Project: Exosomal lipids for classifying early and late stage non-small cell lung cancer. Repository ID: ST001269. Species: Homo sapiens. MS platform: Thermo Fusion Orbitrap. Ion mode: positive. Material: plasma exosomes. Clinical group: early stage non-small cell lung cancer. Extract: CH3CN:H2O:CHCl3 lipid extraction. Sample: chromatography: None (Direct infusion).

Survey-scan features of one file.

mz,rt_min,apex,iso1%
750.601,7.07,4.3e4,-
822.755,7.07,4.2e4,-
822.482,7.07,4.1e4,-
801.553,7.07,4.0e4,-
824.770,7.07,4.0e4,-
433.331,7.07,3.9e4,-
788.608,7.07,3.9e4,-
831.805,7.07,3.9e4,-
820.739,7.07,3.7e4,-
565.433,7.07,3.6e4,-
896.770,7.07,3.5e4,-
734.570,7.07,3.3e4,-
582.751,7.07,3.1e4,-
553.065,7.07,3.0e4,-
604.530,7.07,2.8e4,-
703.416,7.16,5.1e4,-
603.394,7.16,4.8e4,-
422.327,7.16,4.0e4,-
467.301,7.16,4.0e4,-
271.319,7.16,4.0e4,-
586.431,7.16,3.9e4,-
764.574,7.16,3.8e4,-
904.833,7.16,3.7e4,-
585.359,7.16,3.6e4,-
879.530,7.16,3.6e4,-
445.288,7.16,3.4e4,-
359.256,7.16,3.3e4,-
360.238,7.16,3.3e4,-
554.463,7.16,3.3e4,-
533.456,7.16,3.2e4,-
366.373,7.16,3.1e4,-
811.561,7.16,3.1e4,-
533.341,7.25,3.9e4,-
389.269,7.25,3.5e4,-
207.102,7.25,3.4e4,-
896.719,7.25,3.3e4,-
812.616,7.25,3.2e4,-
689.555,7.25,3.1e4,-
281.211,7.25,2.9e4,-
898.734,7.25,2.6e4,-
597.426,7.34,4.6e4,-
703.408,7.34,3.8e4,-
237.185,7.43,4.2e4,-
291.136,7.43,3.8e4,-
181.122,7.43,3.5e4,-
584.462,7.43,3.5e4,-
377.301,7.52,4.5e4,-
1058.919,7.52,3.8e4,-
489.314,7.52,3.6e4,-
193.159,7.61,3.4e4,-
327.217,7.61,3.0e4,-
582.863,7.70,5.9e4,-
711.548,7.70,5.4e4,-
850.728,7.70,4.8e4,-
552.214,7.70,3.6e4,-
378.900,7.70,3.4e4,-
251.185,7.70,3.1e4,-
300.202,7.79,4.8e5,-
349.178,7.79,5.1e4,-
442.301,7.79,4.1e4,-
580.494,7.79,3.8e4,-
342.212,7.79,3.6e4,-
616.439,7.79,3.2e4,-
650.850,7.88,5.5e4,-
621.111,7.88,5.3e4,-
689.563,7.88,4.0e4,-
440.410,7.88,3.3e4,-
1057.916,7.97,4.8e4,-
678.902,7.97,3.2e4,-
300.202,8.06,4.6e5,-
784.585,8.06,1.5e5,-
881.757,8.06,5.0e4,-
600.447,8.06,5.0e4,-
310.238,8.06,4.5e4,-
285.170,8.06,4.2e4,-
760.219,8.06,3.9e4,-
274.274,8.06,3.3e4,-
521.424,8.06,3.1e4,-
287.222,8.06,3.0e4,-
217.195,8.06,3.0e4,-
399.246,8.15,3.8e4,-
876.801,8.33,1.2e5,-
173.450,8.33,5.5e4,-
896.770,8.33,4.1e4,-
328.248,8.33,3.8e4,-
369.428,8.42,5.3e4,-
223.169,8.42,3.9e4,-
321.315,8.42,3.8e4,-
854.584,8.42,3.0e4,-
187.133,8.42,2.7e4,-
626.844,8.51,5.1e4,-
610.915,8.51,4.6e4,-
499.905,8.51,4.6e4,-
736.857,8.51,4.4e4,-
560.872,8.51,3.7e4,-
703.867,8.51,3.3e4,-
300.202,8.60,6.2e5,-
1070.757,8.60,5.9e4,-
764.574,8.60,5.3e4,-
878.817,8.60,4.4e4,-
846.755,8.60,4.1e4,-
255.123,8.60,4.0e4,-
212.149,8.60,3.9e4,-
284.258,8.60,3.8e4,-
532.411,8.60,3.2e4,-
300.217,8.69,3.1e4,-
404.915,8.69,2.8e4,-
286.201,8.78,3.9e4,-
618.406,8.78,3.1e4,-
714.536,8.78,2.9e4,-
849.774,8.87,5.0e4,-
597.449,8.87,3.0e4,-
372.231,9.05,3.9e4,-
669.441,9.05,3.3e4,-
1210.813,9.05,3.2e4,-
300.202,9.14,4.8e5,-
1596.975,9.14,3.7e4,-
251.185,9.14,3.3e4,-
863.687,9.14,3.2e4,-
389.269,9.14,3.1e4,-
281.175,9.23,3.8e4,-
831.805,9.23,3.2e4,-
573.161,9.32,3.9e4,-
474.940,9.32,3.9e4,-
697.529,9.32,3.6e4,-
223.064,9.32,3.0e4,-
876.801,9.40,1.3e5,-
1597.033,9.40,3.4e4,-
300.202,9.49,4.8e5,-
349.178,9.49,2.7e4,-
600.882,9.58,6.1e4,-
631.449,9.58,5.0e4,-
736.857,9.58,4.8e4,-
635.879,9.58,4.3e4,-
832.241,9.58,3.9e4,-
812.616,9.58,3.2e4,-
1597.150,9.67,4.4e4,-
645.790,9.76,3.4e4,-
584.462,9.76,3.0e4,-
431.917,9.85,3.7e4,-
666.391,9.85,3.4e4,-
287.222,9.94,3.5e4,-
503.377,9.94,3.2e4,-
